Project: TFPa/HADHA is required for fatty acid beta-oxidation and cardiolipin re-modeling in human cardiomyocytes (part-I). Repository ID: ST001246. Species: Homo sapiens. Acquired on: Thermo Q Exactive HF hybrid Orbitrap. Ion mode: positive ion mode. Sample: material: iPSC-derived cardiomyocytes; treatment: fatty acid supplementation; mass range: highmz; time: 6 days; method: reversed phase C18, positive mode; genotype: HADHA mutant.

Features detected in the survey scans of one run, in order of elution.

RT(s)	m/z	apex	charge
37	1547.0793	3.5e4	1
38	1519.0483	1.6e5	1
199	1408.4901	1.9e5	1
199	1409.9952	1.7e5	-
199	1852.6797	1.7e5	1
199	1401.6394	1.4e5	-
199	1402.1426	8.4e4	-
200	1808.2632	1.5e5	-
200	1339.5472	1.3e5	2
200	1383.5946	1.1e5	-
200	1809.2765	3.2e5	-
200	1366.0968	1.7e5	2
200	1820.6842	1.6e5	2
200	1784.7125	1.4e5	1
200	1836.3097	1.4e5	2
200	1494.9366	1.2e5	-
200	1292.6640	1.1e5	1
200	1223.7066	3.4e4	-
201	1800.1999	3.2e5	-
201	1378.5148	3.0e5	2
201	1810.7499	2.9e5	-
201	1355.0304	2.8e5	2
201	1401.1381	1.2e5	-
201	1827.7884	1.1e5	-
201	1812.7494	9.4e4	-
201	1849.6633	3.2e5	1
201	1389.6017	2.7e5	2
201	1384.0220	2.5e5	2
201	1811.2537	1.9e5	-
201	1850.1745	1.6e5	2
201	1859.6895	1.3e5	-
201	1342.0292	1.1e5	1
201	1393.6267	1.1e5	2
201	1854.6774	1.0e5	-
201	1357.5153	9.4e4	2
201	1876.6673	8.9e4	-
201	1808.6695	7.7e4	-
225	1823.6732	8.7e4	1
225	1341.6410	4.2e4	-
226	1313.6099	1.2e5	1
226	1342.6448	3.7e4	-
226	1419.8327	4.2e4	1
237	1213.6845	6.7e4	1
243	1255.6493	1.2e5	1
243	1313.6083	5.0e4	-
243	1315.6076	4.7e4	1
243	1314.6099	3.7e4	-
247	1216.9034	4.0e4	2
250	1609.9912	4.3e4	1
250	1542.0536	3.9e4	-
250	1520.0790	6.5e4	1
250	1567.0313	5.3e4	1
250	1660.0077	5.3e4	1
250	1353.7260	4.3e4	1
250	1588.0082	4.3e4	1
250	1338.6962	3.5e4	-
250	1281.6305	2.9e5	1
250	1709.8518	1.2e5	1
250	1245.9168	8.1e4	2
250	1616.0440	4.4e4	1
250	1497.0156	3.5e4	-
250	1239.6090	3.4e4	1
251	1637.8643	9.9e4	1
251	1615.8786	9.7e4	1
251	1682.9207	5.5e4	1
251	1800.8020	4.6e4	-
251	1411.7873	4.2e4	1
251	1568.8572	3.4e4	-
251	1666.8992	3.3e5	1
251	1687.8772	2.6e5	1
251	1347.3268	1.0e5	-
251	1405.6934	8.2e4	-
251	1661.8567	6.4e4	1
251	1823.6962	6.3e4	-
251	1297.4499	5.9e4	-
251	1546.8737	5.9e4	-
251	1878.6472	5.9e4	-
251	1389.8116	5.2e4	1
251	1875.6446	4.9e4	-
251	1323.5309	4.9e4	-
251	1235.7396	3.8e4	-
251	1817.6748	3.7e5	1
251	1787.8082	3.2e5	1
251	1842.8690	3.0e5	1
251	1813.8324	2.1e5	1
251	1765.7386	1.2e5	-
251	1827.7198	1.2e5	1
251	1768.7870	1.1e5	-
251	1592.9080	7.0e4	-
251	1548.8791	4.2e4	-
251	1755.0529	2.9e5	-
251	1713.8947	2.1e5	1
251	1739.0256	1.7e5	-
251	1735.8802	1.2e5	1
251	1757.2138	1.1e5	-
251	1795.4385	9.8e4	-
251	1552.2257	9.6e4	-
251	1550.7215	6.4e4	2
251	1416.8836	4.1e4	-
251	1431.9077	4.1e4	-
251	1849.1836	4.1e4	-
251	1867.8907	4.0e4	-
251	1844.6871	3.4e4	1
252	1691.9126	3.8e5	1
252	1754.4799	2.7e5	-
252	1539.3762	2.2e5	-
252	1760.4365	2.0e5	-
252	1737.4585	1.6e5	-
252	1769.7777	1.4e5	1
252	1760.4913	1.4e5	-
252	1739.4663	1.2e5	-
252	1347.0807	1.0e5	-
252	1879.6649	9.9e4	-
252	1409.7059	8.0e4	-
252	1346.7068	7.8e4	-
252	1413.8732	6.0e4	-
252	1348.9864	5.8e4	-
252	1795.2744	5.7e4	2
252	1538.8055	3.7e4	-
252	1427.8835	3.5e5	1
252	1474.3571	2.7e5	2
252	1539.2315	2.6e5	1
252	1685.8606	2.1e5	1
252	1539.5188	1.6e5	-
252	1539.0868	1.6e5	1
252	1659.9317	1.6e5	-
252	1539.8029	1.5e5	-
252	1275.4426	1.1e5	-
252	1415.8807	1.1e5	-
252	1618.0526	9.2e4	1
252	1596.0725	8.9e4	-
252	1275.9457	8.0e4	-
252	1795.6030	7.7e4	-
253	1568.0412	2.6e5	1
253	1539.6585	2.6e5	-
253	1315.7475	1.9e5	1
253	1546.0578	1.9e5	1
253	1538.9439	9.3e4	1
253	1297.7399	7.4e4	1
253	1273.8764	6.6e4	-
253	1346.5779	3.5e4	-
253	1590.0230	2.0e5	1
253	1796.1047	4.0e4	-
254	1346.9545	6.7e4	-
254	1640.0404	3.6e4	-
254	1612.0048	1.6e5	1
254	1347.2055	8.8e4	-
254	1669.9630	4.5e4	1
254	1636.0071	6.5e4	1
255	1499.0278	3.8e4	1
256	1245.7608	4.8e4	-
256	1722.0095	4.1e4	-
256	1243.7547	1.5e5	-
256	1676.0253	1.1e5	1
256	1698.0087	9.0e4	1
256	1656.0531	8.3e4	-
256	1300.7563	3.4e4	2
256	1654.0436	1.3e5	1
256	1244.7579	9.9e4	-
256	1632.0633	4.7e4	-
256	1330.2451	4.0e4	1
256	1723.0129	3.9e4	-
256	1730.5164	3.7e4	-
256	1841.9685	8.4e4	-
256	1690.0293	5.3e4	-
256	1757.9887	4.2e4	-
256	1900.9247	4.2e4	-
256	1753.9905	3.4e4	-
256	1902.9354	3.3e4	-
256	1373.7373	6.1e4	1
256	1403.2165	4.1e4	-
257	1333.2652	6.9e4	-
257	1784.5124	5.5e4	1
257	1374.2395	4.7e4	-
257	1329.7437	3.4e4	1
257	1780.9927	5.4e4	1
257	1784.0077	3.6e5	1
257	1718.0644	3.1e5	1
257	1844.9813	5.1e4	1
257	1712.0061	4.3e4	1
257	1403.7222	3.7e4	2
257	1813.4819	3.6e4	2
257	1814.9638	3.5e4	-
257	1770.4989	3.4e4	2
257	1815.9384	3.3e4	-
257	1635.0484	1.7e5	1
257	1657.0362	1.2e5	1
257	1415.8867	1.1e5	1
257	1343.7553	1.1e5	2
257	1716.0446	8.6e4	1
257	1613.0635	8.6e4	1
257	1304.4639	8.1e4	2
257	1311.7792	7.3e4	1
257	1738.0183	6.9e4	1
257	1777.9897	6.9e4	1
257	1762.5293	6.7e4	1
257	1585.0293	6.4e4	1
257	1774.5253	5.7e4	2
257	1341.2468	5.4e4	2
257	1733.9976	5.3e4	-
257	1333.7678	5.2e4	-
257	1691.0313	5.2e4	-
257	1735.1031	5.1e4	1
257	1607.0101	4.8e4	1
257	1835.9435	4.7e4	1
257	1280.2653	4.7e4	2
257	1899.9232	4.4e4	-
257	1751.5255	4.4e4	1
257	1402.2142	4.2e4	2
257	1721.5259	4.2e4	-
257	1781.4957	4.2e4	2
257	1806.9806	4.0e4	1
257	1715.0099	3.8e4	-
257	1817.9554	3.8e4	1
257	1725.0131	3.5e4	1
257	1769.9879	3.4e4	1
257	1349.2263	3.4e4	-
257	1754.9977	3.3e4	-
257	1901.9278	4.0e4	-
258	1305.4673	3.6e4	-
258	1694.0486	3.6e4	-
258	1303.9623	5.4e4	-
258	1356.7675	4.1e4	2
258	1786.5232	3.7e4	-
258	1821.9780	3.9e4	-
258	1798.0111	3.8e4	-
259	1789.0434	1.9e5	-
259	1803.9964	3.8e4	1
259	1345.7678	3.4e4	-
259	1810.0284	1.6e5	1
259	1683.0561	5.3e4	1
259	1702.0380	4.8e4	1
259	1633.0342	4.8e4	1
259	1867.9830	4.8e4	1
259	1799.0172	3.7e4	-
259	1766.0593	2.9e5	1
259	1788.0361	2.1e5	-
259	1745.0799	1.5e5	1
259	1681.0615	8.1e4	-
259	1611.0447	6.8e4	1
259	1359.2797	6.5e4	-
259	1823.0137	5.4e4	-
259	1853.0087	4.4e4	-
259	1828.0155	4.4e4	-
259	1724.0251	4.1e4	1
259	1846.9876	4.1e4	-
259	1787.5304	3.9e4	1
259	1590.0667	3.7e4	-
259	1790.0434	1.1e5	-
259	1369.7752	7.2e4	2
259	1661.0592	6.7e4	1
259	1813.5301	4.5e4	-
259	1398.7458	3.9e4	2
259	1359.7836	3.9e4	-
259	1903.9479	3.9e4	-
259	1824.5297	3.7e4	-
259	1764.5181	3.6e4	-
259	1807.0142	3.5e4	-
259	1371.2816	3.5e4	-
259	1888.9778	4.1e4	1
259	1440.7362	3.4e4	2
260	1680.0558	8.9e4	-
260	1893.9984	6.9e4	1
260	1682.0672	5.1e4	-
260	1355.7584	3.7e4	-
260	1847.9911	3.6e4	1
260	1705.0539	3.4e4	-
260	1413.7525	3.4e4	-
260	1744.0717	2.3e5	-
260	1814.5578	1.8e5	1
260	1382.7762	1.5e5	2
260	1839.0485	1.4e5	-
260	1830.0228	1.2e5	1
260	1837.5369	9.3e4	2
260	1804.5701	8.2e4	-
260	1789.5536	7.5e4	1
260	1812.5441	7.5e4	-
260	1371.7867	7.3e4	2
260	1596.0838	6.7e4	1
260	1823.5426	6.1e4	-
260	1357.7712	5.6e4	2
260	1589.0621	5.5e4	-
260	1841.0097	5.5e4	1
260	1411.7538	5.3e4	2
260	1845.9931	5.1e4	-
260	1820.0117	5.0e4	1
260	1841.5089	4.3e4	2
260	1854.0141	3.9e4	1
260	1798.5286	3.8e4	-
260	1865.0097	3.5e4	2
260	1898.0038	3.5e4	1
260	1858.9927	3.4e4	-
260	1809.5256	3.4e4	-
260	1833.5286	6.8e4	2
260	1379.7675	6.7e4	2
261	1825.5489	1.5e5	2
261	1376.7612	3.7e4	1
261	1838.5218	3.7e4	-
261	1849.9988	3.5e4	-
261	1410.2374	3.5e4	-
261	1743.0614	3.3e5	-
261	1720.0770	2.2e5	1
261	1788.1352	2.1e5	-
261	1817.0620	1.8e5	-
261	1765.0418	1.4e5	-
261	1808.0355	1.0e5	1
261	1836.5418	9.3e4	-
261	1803.5639	8.0e4	-
261	1800.0315	5.4e4	2
261	1387.2472	4.7e4	-
261	1694.0595	4.5e4	-
261	1842.5059	3.8e4	1
261	1738.0990	3.8e4	-
261	1503.0620	3.5e4	-
261	1735.0259	3.3e4	-
261	1784.0371	3.3e4	-
261	1887.9765	3.6e4	-
261	1669.0493	5.8e4	1
261	1368.7748	5.1e4	2
261	1808.5184	4.3e4	-
261	1409.7468	4.2e4	-
261	1540.3775	4.2e4	-
261	1840.5057	3.5e4	-
261	1209.7472	2.2e5	1
261	1637.0622	1.9e5	1
261	1510.0850	1.9e5	1
261	1787.1229	1.8e5	-
261	1796.0921	1.7e5	1
261	1615.0813	1.4e5	1
261	1706.0738	1.4e5	1
261	1460.0708	1.4e5	1
261	1730.0692	1.3e5	1
261	1688.0862	1.1e5	1
261	1818.0831	9.9e4	1
261	1811.5388	7.8e4	-
261	1665.0987	7.6e4	1
261	1553.0780	7.6e4	1
261	1358.7802	7.3e4	-
261	1752.0525	7.1e4	1
261	1692.0400	6.5e4	1
261	1529.0776	6.4e4	1
261	1560.0983	6.0e4	-
261	1267.7170	5.6e4	-
261	1833.0251	5.5e4	-
261	1387.7506	5.5e4	2
261	1551.0575	5.3e4	-
261	1748.5410	5.2e4	2
261	1684.0856	5.1e4	-
261	1332.9792	5.1e4	2
261	1816.5456	5.0e4	-
261	1778.5488	4.9e4	2
261	1294.2774	4.7e4	2
261	1723.0618	4.6e4	-
261	1847.0009	4.6e4	-
261	1484.0704	4.6e4	1
261	1695.0629	4.5e4	-
261	1249.9587	4.4e4	-
261	1244.7865	4.3e4	1
261	1805.0531	4.3e4	-
261	1272.8109	4.3e4	-
261	1434.0553	4.0e4	1
261	1776.5246	4.0e4	1
261	1843.9756	3.9e4	-
261	1603.0939	3.9e4	1
261	1384.7802	3.9e4	-
261	1841.0582	3.9e4	-
261	1890.9775	3.7e4	-
261	1562.1082	3.7e4	-
261	1797.5200	3.5e4	-
261	1580.0977	3.4e4	-
261	1658.0682	3.4e4	-
261	1859.9866	3.3e4	1
261	1231.7711	6.2e4	-
261	1776.0330	5.1e4	-
261	1783.0336	4.6e4	-
261	1764.5322	4.1e4	-
261	1575.0617	3.8e4	1
261	1323.7571	3.5e4	-
262	1748.0392	5.5e4	-
262	1659.0464	9.9e4	1
262	1561.1061	7.3e4	-
262	1777.0291	4.4e4	-
262	1295.7807	4.1e4	-
262	1696.0813	3.6e4	1
262	1819.1050	6.9e4	1
262	1572.3709	3.6e4	2
262	1230.7672	2.2e5	-
262	1687.0809	1.1e5	-
262	1729.0571	8.6e4	-
262	1324.7577	3.7e4	-
262	1719.0331	3.4e4	-
263	1265.7112	1.5e5	1
263	1841.0806	4.0e4	-
263	1703.0327	3.8e4	-
263	1750.0394	6.8e4	1
263	1271.7175	5.0e4	1
263	1365.6569	4.1e4	1
263	1740.0375	4.1e4	-
263	1307.6991	1.6e5	1
263	1728.0546	9.0e4	-
